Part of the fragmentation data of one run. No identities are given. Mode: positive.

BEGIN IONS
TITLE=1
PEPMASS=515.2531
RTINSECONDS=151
513.6188 2
504.3044 100
482.3248 28
464.3112 6
461.2641 79
443.2531 15
341.3049 30
339.2214 3
321.2099 3
269.0040 12
250.9932 15
232.9822 20
148.8900 4
146.8730 3
END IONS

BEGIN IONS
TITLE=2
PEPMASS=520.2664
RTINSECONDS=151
520.2712 32
515.2388 100
504.3072 25
497.2082 6
482.3221 9
479.1957 19
477.2266 19
461.2633 20
459.2166 9
443.2584 5
341.3031 5
287.0144 4
269.0034 20
250.9931 8
END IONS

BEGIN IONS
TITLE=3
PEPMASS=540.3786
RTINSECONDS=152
540.3754 44
523.4210 100
520.2748 67
515.2395 88
504.3033 20
482.3235 28
480.2052 17
479.1967 38
477.2296 47
461.2657 11
341.3045 14
327.2013 29
269.0045 12
177.1131 14
END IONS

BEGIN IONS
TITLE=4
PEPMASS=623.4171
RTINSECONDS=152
623.4188 100
565.3691 12
565.2584 6
547.3578 9
540.4465 59
540.3758 11
523.4191 23
520.2726 8
515.2397 7
482.3274 6
477.2271 4
435.3041 30
327.2007 7
59.0636 12
END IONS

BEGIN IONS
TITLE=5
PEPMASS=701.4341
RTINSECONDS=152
701.4391 68
623.4224 100
623.3420 11
565.3669 10
565.2552 7
547.3531 11
540.4441 26
540.3773 5
537.2173 3
523.4252 11
515.2358 3
435.3051 31
371.2246 4
184.0726 6
END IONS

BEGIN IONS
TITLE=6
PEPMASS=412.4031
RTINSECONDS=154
371.2259 19
218.0211 14
217.0175 14
59.0634 100
END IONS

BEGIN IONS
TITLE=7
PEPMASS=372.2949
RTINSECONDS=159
372.2927 100
355.3185 8
355.2678 5
354.3362 39
337.3107 5
336.3255 24
326.2870 6
319.2982 16
301.2893 7
283.2463 2
268.2991 11
212.1999 3
196.0390 3
195.0349 3
END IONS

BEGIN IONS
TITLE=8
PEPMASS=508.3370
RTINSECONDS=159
508.3400 9
490.3249 2
467.2111 2
376.3182 100
375.1307 2
372.2920 27
367.3175 6
355.2647 2
354.3396 5
336.3228 4
326.2863 3
268.3008 2
195.0363 2
184.0749 3
END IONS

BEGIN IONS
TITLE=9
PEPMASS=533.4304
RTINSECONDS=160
533.4262 100
531.7446 2
508.3746 37
508.3369 5
467.1918 1
441.9768 1
376.3170 33
372.2929 8
367.3203 6
355.2764 1
267.1366 1
240.0990 1
195.0378 1
178.0840 2
END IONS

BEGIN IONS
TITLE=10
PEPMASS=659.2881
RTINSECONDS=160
659.2822 100
618.1797 2
533.4296 74
533.3620 2
508.3701 11
508.3283 1
441.9882 1
376.3148 8
372.2912 1
367.3132 1
178.0897 1
END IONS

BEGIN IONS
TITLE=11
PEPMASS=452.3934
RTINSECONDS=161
452.3919 55
435.3673 100
417.3367 1
410.2915 7
392.2867 6
329.3053 2
285.2784 2
258.2759 2
239.1478 22
195.1212 1
177.1109 4
133.0858 3
89.0598 3
57.0720 1
END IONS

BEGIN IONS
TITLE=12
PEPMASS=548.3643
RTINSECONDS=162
548.3663 32
463.2025 2
452.3968 30
452.3036 10
452.2804 1
435.3674 45
410.2951 5
392.2838 3
390.2657 1
285.2769 1
258.2801 2
239.1483 6
195.0349 100
116.9674 1
END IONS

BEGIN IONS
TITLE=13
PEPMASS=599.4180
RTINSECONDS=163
599.4177 100
548.3633 21
548.3278 6
548.2848 4
541.3645 10
541.2477 5
523.3552 12
452.3943 8
452.3034 2
435.3650 10
411.3027 32
334.2743 2
195.0351 40
59.0633 11
END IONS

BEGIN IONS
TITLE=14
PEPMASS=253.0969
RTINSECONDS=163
195.0359 100
152.9881 2
134.9783 3
116.9682 35
88.9373 2
59.0634 40
END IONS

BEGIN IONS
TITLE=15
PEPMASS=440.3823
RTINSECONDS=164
440.3772 24
380.2463 17
338.2321 9
313.2056 8
295.2989 21
295.2239 6
295.1360 8
295.0882 5
282.2786 54
277.2897 5
247.2433 5
237.0819 100
195.0355 90
59.0626 15
END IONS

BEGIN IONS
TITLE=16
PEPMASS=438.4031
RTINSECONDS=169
438.4010 50
422.3803 25
421.3570 13
405.3577 32
380.2483 6
357.2976 19
339.2877 20
319.2840 100
301.2714 6
265.2548 10
247.2422 7
239.1487 34
151.0964 8
59.0628 33
END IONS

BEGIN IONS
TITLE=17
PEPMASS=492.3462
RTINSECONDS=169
492.3462 100
475.2911 9
438.4026 33
438.2617 7
422.3880 9
421.3543 5
419.2289 5
405.3577 9
363.1701 8
339.2911 6
319.2880 24
251.0424 5
239.1490 12
163.0132 5
END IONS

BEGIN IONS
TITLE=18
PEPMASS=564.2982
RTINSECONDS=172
564.2952 33
522.2794 3
518.3661 15
510.3912 31
510.2910 5
504.2750 100
501.3431 3
479.2448 2
461.2329 36
443.2220 23
441.3203 8
381.2993 25
161.9615 3
159.0642 6
END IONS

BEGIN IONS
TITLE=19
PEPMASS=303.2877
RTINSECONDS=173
285.2262 24
268.1999 23
245.1468 44
200.9715 59
107.0711 87
89.0586 37
71.0891 12
71.0841 35
67.0529 34
59.0632 100
57.0723 23
END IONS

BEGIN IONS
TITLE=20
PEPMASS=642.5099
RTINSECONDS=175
642.5121 15
625.4951 2
538.3864 100
520.3724 10
488.3595 2
488.3110 11
466.3272 12
448.3146 2
445.2669 8
427.2602 2
355.3245 2
294.3139 3
184.0721 16
177.1084 1
END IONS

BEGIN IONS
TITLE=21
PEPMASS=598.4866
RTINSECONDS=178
598.4859 100
581.4577 27
559.5020 1
559.4155 47
559.3122 2
559.1552 1
559.1271 2
537.4313 1
371.2276 4
343.3186 3
299.2957 2
177.1116 3
133.0863 1
89.0611 1
END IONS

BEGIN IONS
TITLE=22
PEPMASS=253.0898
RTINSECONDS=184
253.0890 8
195.0359 100
152.9885 2
134.9782 3
116.9681 33
88.9374 2
59.0635 36
END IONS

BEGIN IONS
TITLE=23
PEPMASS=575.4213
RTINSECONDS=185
575.4187 100
573.6021 1
517.3665 11
499.3543 12
387.3043 27
310.2735 4
261.1235 1
253.0885 2
239.2365 1
195.0354 19
149.0749 1
59.0630 10
END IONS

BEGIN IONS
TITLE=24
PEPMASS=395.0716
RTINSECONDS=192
395.0712 19
351.3066 100
351.2441 1
334.2830 2
333.2942 1
312.0209 2
311.0142 2
277.2704 1
269.0065 3
250.9950 1
219.0549 14
201.0432 22
195.0362 1
140.9859 2
END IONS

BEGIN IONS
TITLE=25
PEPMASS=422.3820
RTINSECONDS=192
422.3842 7
411.3418 1
411.0461 22
405.3558 28
381.2768 7
351.3091 3
341.2338 12
323.2255 9
311.0208 1
269.0038 1
217.0172 100
195.1218 4
89.0608 2
END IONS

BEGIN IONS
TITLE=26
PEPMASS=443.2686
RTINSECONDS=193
443.2665 100
422.3813 3
422.2287 1
411.0448 4
405.3572 11
383.2470 16
381.2803 3
359.2478 2
345.2298 6
341.2355 26
327.2203 69
323.2247 18
309.2094 58
217.0184 4
END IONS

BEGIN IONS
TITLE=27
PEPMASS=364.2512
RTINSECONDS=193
359.2495 5
355.2512 5
347.3040 8
341.2358 100
340.1665 2
329.2953 16
323.3167 2
323.2260 61
323.1914 2
322.9857 1
255.2606 3
254.2605 2
239.1515 2
195.0393 1
END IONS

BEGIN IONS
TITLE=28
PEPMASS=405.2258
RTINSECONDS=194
405.2286 17
383.2789 4
364.3033 4
364.2492 8
359.2461 9
355.2553 3
347.3092 12
341.2356 100
340.2383 3
329.2965 17
328.2893 2
323.2565 2
323.2267 66
195.0349 6
END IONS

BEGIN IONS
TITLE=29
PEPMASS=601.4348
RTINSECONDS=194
601.4359 100
599.5399 1
543.3827 13
541.2363 1
525.3710 11
481.2171 1
413.3195 32
405.2264 2
359.2500 1
341.2371 11
336.2894 3
323.2270 4
149.0747 1
59.0633 10
END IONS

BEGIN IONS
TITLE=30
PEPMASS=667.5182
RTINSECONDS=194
667.5167 100
637.2948 13
619.0154 5
601.4354 68
577.2744 20
543.3809 7
525.3701 9
517.2550 6
503.2393 16
413.3193 13
383.2415 3
341.2373 4
327.2209 12
309.2098 13
END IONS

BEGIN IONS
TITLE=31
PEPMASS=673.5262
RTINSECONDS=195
673.5280 11
667.5165 100
637.3010 6
607.4980 4
601.4382 31
577.2697 9
517.2531 4
503.2440 6
413.3176 6
383.2415 5
341.2343 5
329.2463 8
327.2195 16
309.2096 7
END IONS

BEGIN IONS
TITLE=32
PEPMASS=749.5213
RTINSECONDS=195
749.5148 18
707.5106 7
689.5000 34
673.5308 32
673.4607 10
667.5192 100
613.1636 8
601.4413 41
577.2734 11
465.2473 12
463.9710 8
413.3151 8
329.2449 23
327.2194 19
END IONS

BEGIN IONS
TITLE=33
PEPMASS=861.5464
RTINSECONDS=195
861.5413 100
749.5513 10
749.5161 35
749.4590 21
749.2361 37
689.5020 37
673.5206 22
667.5202 69
601.4395 15
601.4191 11
577.2722 45
503.2388 23
465.2466 14
325.0254 10
END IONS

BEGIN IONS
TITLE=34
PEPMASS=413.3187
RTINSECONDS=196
413.3192 100
353.2376 8
336.2903 32
334.3093 33
317.2827 22
311.0161 25
294.2776 7
293.0017 6
287.0149 5
269.0036 31
250.9934 16
232.9835 6
149.0741 19
148.8903 5
END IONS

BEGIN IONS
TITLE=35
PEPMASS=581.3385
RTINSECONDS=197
581.3391 12
565.3638 100
565.0882 1
563.5864 1
547.3613 2
435.3026 2
371.0535 17
329.0063 3
310.9948 1
195.0353 5
END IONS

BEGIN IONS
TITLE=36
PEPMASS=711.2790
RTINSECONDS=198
711.2820 23
651.1440 3
581.4582 2
581.3376 43
581.3015 3
581.2659 2
565.3641 100
563.5758 2
521.2402 2
445.0214 17
435.3036 2
427.0107 10
371.0537 11
329.0092 3
END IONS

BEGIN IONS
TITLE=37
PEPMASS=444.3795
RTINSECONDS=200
444.3767 26
433.2849 100
427.3025 7
418.2591 4
416.2528 5
377.2212 9
375.2078 13
328.2255 4
315.1816 4
239.0005 3
231.1484 5
216.1369 6
188.1048 4
59.0636 22
END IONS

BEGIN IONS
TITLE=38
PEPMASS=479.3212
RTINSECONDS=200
479.3201 100
461.3812 87
444.3842 67
444.3673 15
444.3434 50
444.2531 17
443.3714 50
433.2858 69
427.3170 19
418.2593 12
315.1794 10
314.9777 16
195.0349 37
59.0632 78
END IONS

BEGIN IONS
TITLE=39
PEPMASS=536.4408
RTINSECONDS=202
536.4429 69
478.3878 91
460.3752 29
442.3715 12
395.3561 5
339.3204 14
339.2875 100
338.9666 11
292.9863 9
274.9762 20
256.9631 7
195.0390 6
176.0693 5
59.0642 9
END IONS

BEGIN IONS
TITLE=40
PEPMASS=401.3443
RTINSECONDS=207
401.3400 32
384.2485 7
383.3294 9
366.2330 3
341.0951 1
312.2977 4
289.0638 1
284.2949 100
280.1029 1
175.1108 1
157.1007 1
59.0643 2
END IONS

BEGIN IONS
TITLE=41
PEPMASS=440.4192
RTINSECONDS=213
440.4223 15
422.3407 8
408.9875 6
405.3731 7
391.2849 53
310.3118 19
279.1593 19
197.0390 7
196.0384 13
195.0341 17
167.0346 23
164.1077 8
149.0224 100
59.0625 6
END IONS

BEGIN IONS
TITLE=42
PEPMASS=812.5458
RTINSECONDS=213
812.5408 100
794.5236 4
753.4667 7
653.4770 1
629.4741 6
618.1823 21
618.0027 2
617.1794 7
440.3508 1
440.3263 2
440.2714 2
391.2812 2
279.1617 1
184.0728 11
END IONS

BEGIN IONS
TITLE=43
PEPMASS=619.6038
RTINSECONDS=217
619.6111 23
561.3626 2
561.3276 3
560.1687 2
559.2744 3
557.8851 2
310.3102 100
309.3398 1
295.0700 1
293.2847 10
275.2748 7
240.2315 2
184.0717 8
149.1332 2
END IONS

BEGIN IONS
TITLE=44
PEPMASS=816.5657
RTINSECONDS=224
816.5709 100
813.9949 1
798.5606 16
780.5400 1
716.4845 1
676.4556 1
604.0305 1
341.3041 1
185.0764 1
184.0729 14
END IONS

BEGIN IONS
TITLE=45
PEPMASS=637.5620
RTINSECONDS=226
637.5627 100
579.5110 6
360.2886 47
343.2620 8
336.3254 8
311.2343 3
293.2281 3
269.2238 3
244.1922 13
226.1804 5
201.1609 3
183.1178 3
173.1320 3
59.0633 8
END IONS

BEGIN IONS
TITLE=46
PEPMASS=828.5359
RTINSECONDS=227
828.5394 100
825.9164 1
810.5314 2
788.5436 49
786.0449 1
770.5297 1
637.5574 1
184.0726 13
END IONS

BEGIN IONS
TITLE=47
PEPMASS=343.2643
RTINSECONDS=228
343.2650 17
336.3263 100
319.2996 63
318.3141 2
301.2895 22
266.2473 2
254.2448 3
240.2294 2
238.9983 2
235.2479 2
212.2032 3
191.1833 2
171.1156 2
163.0765 2
END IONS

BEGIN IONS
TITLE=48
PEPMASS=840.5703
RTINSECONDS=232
840.5688 100
822.5557 17
804.5237 1
782.5713 1
699.5103 1
358.3073 6
292.9857 1
274.9745 2
184.0723 14
END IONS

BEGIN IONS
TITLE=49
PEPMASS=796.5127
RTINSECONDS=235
778.5190 100
760.4907 9
737.4633 6
720.4580 13
669.2195 15
655.4894 16
637.4815 49
628.4884 7
628.1991 11
371.1055 9
364.2657 5
355.0686 6
313.2744 8
184.0729 67
END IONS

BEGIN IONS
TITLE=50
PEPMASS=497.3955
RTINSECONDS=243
497.4000 100
480.3946 12
479.3336 6
395.0169 7
336.3272 78
336.2826 6
336.2331 5
336.2017 9
319.2998 45
301.2881 16
284.1803 9
283.1749 13
184.0712 8
59.0628 45
END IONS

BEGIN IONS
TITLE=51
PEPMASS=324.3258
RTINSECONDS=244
324.3284 100
307.3069 6
279.0939 75
261.1080 15
219.0565 32
205.0851 10
201.0465 54
177.0424 6
173.0470 8
159.0351 7
149.1340 8
149.0225 81
135.1158 7
57.0745 8
END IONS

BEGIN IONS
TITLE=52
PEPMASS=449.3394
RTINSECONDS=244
449.3375 20
431.3975 2
413.2654 100
353.0673 2
325.3318 8
324.3228 5
311.0154 9
301.1418 7
279.0910 3
269.0040 8
250.9914 3
219.0621 2
218.0162 2
59.0635 61
END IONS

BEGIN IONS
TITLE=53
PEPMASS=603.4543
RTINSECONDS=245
603.4529 79
545.3947 30
545.3542 6
545.2734 8
527.3860 47
462.3940 35
449.3311 8
444.3826 56
427.3538 9
415.3351 100
413.2594 7
338.3071 27
267.2692 7
59.0644 12
END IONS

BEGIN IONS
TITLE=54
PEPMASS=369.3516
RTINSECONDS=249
338.3422 47
326.9967 2
324.3261 100
256.2634 21
195.0361 1
175.1473 1
161.1322 1
149.1325 1
147.1178 2
END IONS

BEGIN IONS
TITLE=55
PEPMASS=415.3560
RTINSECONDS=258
415.3544 100
397.3453 53
379.3377 11
339.3073 7
215.1787 5
205.1948 6
201.1642 5
189.1635 7
187.1486 5
175.1477 7
173.1325 5
163.1472 7
149.1319 9
147.1159 6
END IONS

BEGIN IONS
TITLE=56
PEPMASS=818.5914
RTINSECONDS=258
818.5886 100
815.9935 1
800.5792 20
782.5443 1
759.4562 1
678.4639 1
635.4659 1
415.3563 7
415.2075 2
397.3461 2
379.3353 1
184.0728 18
END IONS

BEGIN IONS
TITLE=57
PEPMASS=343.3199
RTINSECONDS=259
301.1583 6
240.2391 16
240.2274 12
238.9990 100
238.9765 5
238.2531 5
217.0191 5
163.0796 19
105.0349 14
75.0442 4
72.0913 3
71.0882 4
59.0623 20
57.0368 15
END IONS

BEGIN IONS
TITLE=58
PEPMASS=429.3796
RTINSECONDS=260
393.3547 6
371.0546 100
343.3079 6
343.2202 7
343.1444 6
329.0067 21
310.9961 12
268.9486 5
240.2332 8
239.0015 24
235.0703 8
195.0345 63
165.0920 14
59.0643 7
END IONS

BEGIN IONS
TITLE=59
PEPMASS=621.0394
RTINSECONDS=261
621.0381 61
603.0280 31
571.2999 100
571.1747 3
510.4489 10
445.0207 34
427.0108 26
377.2708 6
360.9243 4
342.9169 6
324.9058 5
269.0020 11
250.9929 6
232.9831 6
END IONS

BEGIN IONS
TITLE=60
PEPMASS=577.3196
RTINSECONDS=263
577.3118 11
536.2611 8
459.2751 89
459.2378 5
437.3325 11
435.3126 3
418.2937 3
417.2651 4
411.0405 4
395.2835 21
383.2884 4
377.2716 100
238.9990 10
217.0136 6
END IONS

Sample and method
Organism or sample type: Rattus norvegicus
Preparation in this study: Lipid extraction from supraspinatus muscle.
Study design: Rats received bilateral rotator cuff tears of the supraspinatus muscle. Muscle lipidomes were profiled at 0, 10, 30 and 60 days after surgery to follow changes over time.
Run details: setting: left shoulder; health: rotator cuff tear; time: 10 days after surgery; material: supraspinatus muscle
Dataset: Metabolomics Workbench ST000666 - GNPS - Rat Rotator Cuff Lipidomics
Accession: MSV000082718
